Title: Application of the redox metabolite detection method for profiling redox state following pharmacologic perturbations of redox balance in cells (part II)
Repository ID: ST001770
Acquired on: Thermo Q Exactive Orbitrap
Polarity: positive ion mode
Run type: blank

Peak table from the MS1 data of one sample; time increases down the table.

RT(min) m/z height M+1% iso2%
2.29 274.910 4.4e4 - -
2.29 472.363 4.3e4 - -
2.29 174.112 4.3e4 - -
2.29 131.118 4.2e4 - -
2.29 153.127 3.6e4 - -
2.29 127.087 3.5e4 - -
2.32 370.201 4.2e4 - -
2.32 330.263 3.0e4 - -
2.32 614.483 2.8e4 - -
2.36 139.017 4.2e4 - -
2.36 179.064 4.0e4 - -
2.36 112.087 4.0e4 - -
2.36 322.295 3.8e4 - -
2.36 127.123 3.6e4 - -
2.36 296.926 3.6e4 - -
2.36 359.204 3.1e4 - -
2.36 213.094 3.0e4 - -
2.40 107.070 4.0e4 - -
2.40 195.138 3.0e4 - -
2.43 180.159 4.3e4 - -
2.43 197.154 4.2e4 - -
2.43 294.227 3.9e4 - -
2.43 173.201 3.1e4 - -
2.47 177.091 4.4e4 - -
2.47 98.096 4.0e4 - -
2.51 169.170 4.4e4 - -
2.51 213.185 4.3e4 - -
2.51 223.064 3.9e4 - -
2.51 127.075 3.7e4 - -
2.51 188.129 3.7e4 - -
2.51 330.263 3.6e4 - -
2.51 340.284 3.6e4 - -
2.54 212.085 4.3e4 - -
2.54 254.994 4.2e4 - -
2.54 461.273 4.1e4 - -
2.54 181.122 4.0e4 - -
2.54 390.285 4.0e4 - -
2.54 289.273 4.0e4 - -
2.54 255.232 3.8e4 - -
2.54 183.169 3.8e4 - -
2.54 341.270 3.4e4 - -
2.58 308.206 4.5e4 - -
2.58 383.217 4.4e4 - -
2.58 185.154 4.3e4 - -
2.58 150.128 4.1e4 - -
2.58 365.105 3.8e4 - -
2.58 139.018 3.2e4 - -
2.58 200.201 3.2e4 - -
2.58 178.035 3.1e4 - -
2.65 446.347 3.8e4 - -
2.65 98.096 3.5e4 - -
2.69 170.118 4.5e4 - -
2.69 186.197 4.0e4 - -
2.69 405.300 4.0e4 - -
2.69 196.154 3.9e4 - -
2.69 577.413 3.8e4 - -
2.69 171.100 3.7e4 - -
2.69 262.165 3.6e4 - -
2.69 155.154 3.6e4 - -
2.69 297.242 3.6e4 - -
2.69 168.069 3.5e4 - -
2.72 99.092 4.2e4 - -
2.72 214.253 4.2e4 - -
2.72 471.105 4.2e4 - -
2.72 185.201 3.8e4 - -
2.72 322.295 3.7e4 - -
2.72 169.086 3.5e4 - -
2.72 222.950 3.2e4 - -
2.76 488.300 4.3e4 - -
2.76 153.127 4.1e4 - -
2.76 204.088 3.9e4 - -
2.76 193.170 3.8e4 - -
2.76 186.009 3.7e4 - -
2.80 221.074 4.4e4 - -
2.80 143.107 4.4e4 - -
2.80 590.425 3.5e4 - -
2.83 235.080 4.1e4 - -
2.87 186.149 4.5e4 - -
2.87 126.091 4.2e4 - -
2.87 502.373 4.0e4 - -
2.91 437.345 4.2e4 - -
2.91 352.321 4.2e4 - -
2.91 200.165 3.7e4 - -
2.91 112.087 3.6e4 - -
2.94 280.175 4.4e4 - -
2.94 197.154 4.2e4 - -
2.94 170.118 4.1e4 - -
2.94 514.360 4.1e4 - -
2.94 261.121 4.1e4 - -
2.94 278.269 3.7e4 - -
2.94 304.300 3.5e4 - -
2.94 145.986 3.1e4 - -
2.94 140.971 3.1e4 - -
2.98 198.113 3.9e4 - -
2.98 101.107 3.5e4 - -
2.98 400.305 3.4e4 - -
2.98 139.106 3.1e4 - -
3.02 173.129 4.1e4 - -
3.05 165.991 4.3e4 - -
3.05 138.091 4.3e4 - -
3.05 88.112 4.3e4 - -
3.05 326.146 3.6e4 - -
3.05 168.138 3.3e4 - -
3.05 169.086 3.3e4 - -
3.05 370.201 3.2e4 - -
3.05 296.926 3.2e4 - -
3.05 279.180 2.8e4 - -
3.09 250.891 4.1e4 - -
3.09 255.232 3.8e4 - -
3.09 139.018 3.7e4 - -
3.09 166.107 3.6e4 - -
3.09 196.126 3.6e4 - -
3.09 169.170 3.1e4 - -
3.09 185.201 2.8e4 - -
3.13 222.950 3.8e4 - -
3.13 371.315 3.4e4 - -
3.13 140.971 3.3e4 - -
3.13 451.280 2.9e4 - -
3.16 180.159 4.0e4 - -
3.16 341.270 2.7e4 - -
3.20 126.091 4.3e4 - -
3.20 193.159 2.7e4 - -
3.23 294.227 4.4e4 - -
3.23 471.105 4.4e4 - -
3.23 472.363 4.2e4 - -
3.23 101.107 4.1e4 - -
3.23 153.139 4.0e4 - -
3.23 165.139 3.9e4 - -
3.23 251.047 3.9e4 - -
3.23 463.147 3.8e4 - -
3.23 390.285 3.7e4 - -
3.23 195.138 3.6e4 - -
3.23 488.300 3.6e4 - -
3.23 278.269 3.3e4 - -
3.23 309.227 2.7e4 - -
3.31 405.300 3.7e4 - -
3.31 252.025 3.1e4 - -
3.34 107.070 3.8e4 - -
3.34 378.357 3.5e4 - -
3.34 432.238 3.3e4 - -
3.34 122.060 3.0e4 - -
3.34 268.893 2.8e4 - -
3.38 362.023 4.3e4 - -
3.38 249.206 4.2e4 - -
3.38 170.118 4.0e4 - -
3.38 200.968 3.5e4 - -
3.38 359.204 2.9e4 - -
3.42 546.400 4.4e4 - -
3.42 327.078 4.0e4 - -
3.42 370.201 3.7e4 - -
3.42 188.129 3.3e4 - -
3.42 270.279 3.2e4 - -
3.45 195.138 4.3e4 - -
3.45 446.348 4.3e4 - -
3.45 709.515 4.2e4 - -
3.45 238.228 3.8e4 - -
3.45 171.100 3.6e4 - -
3.45 590.426 3.5e4 - -
3.45 325.220 3.0e4 - -
3.45 75.094 2.9e4 - -
3.45 308.279 2.5e4 - -
3.49 127.075 4.2e4 - -
3.49 214.253 3.8e4 - -
3.53 226.097 4.3e4 - -
3.53 123.055 3.6e4 - -
3.56 144.175 4.1e4 - -
3.56 105.954 3.9e4 - -
3.56 256.059 3.6e4 - -
3.56 422.383 3.2e4 - -
3.60 254.994 4.3e4 - -
3.60 118.069 3.5e4 - -
3.64 236.113 4.1e4 - -
3.64 437.345 3.4e4 - -
3.67 383.217 4.4e4 - -
3.67 327.078 4.2e4 - -
3.67 174.112 3.4e4 - -
3.67 223.064 3.3e4 - -
3.67 290.269 3.1e4 - -
3.67 202.144 3.1e4 - -
3.71 710.591 4.2e4 - -
3.71 204.087 4.0e4 - -
3.71 326.146 3.7e4 - -
3.71 198.185 2.9e4 - -
3.74 186.149 4.0e4 - -
3.74 151.012 3.6e4 - -
3.78 161.107 3.7e4 - -
3.78 166.107 3.7e4 - -
3.78 168.138 3.1e4 - -
3.78 371.315 3.1e4 - -
3.82 188.129 4.2e4 - -
3.82 139.075 4.1e4 - -
3.82 138.091 3.8e4 - -
3.82 411.178 3.8e4 - -
3.82 458.347 2.9e4 - -
3.85 352.321 4.1e4 - -
3.85 158.173 4.1e4 - -
3.85 195.138 4.0e4 - -
3.85 193.159 3.3e4 - -
3.85 111.055 3.2e4 - -
3.89 283.175 4.5e4 - -
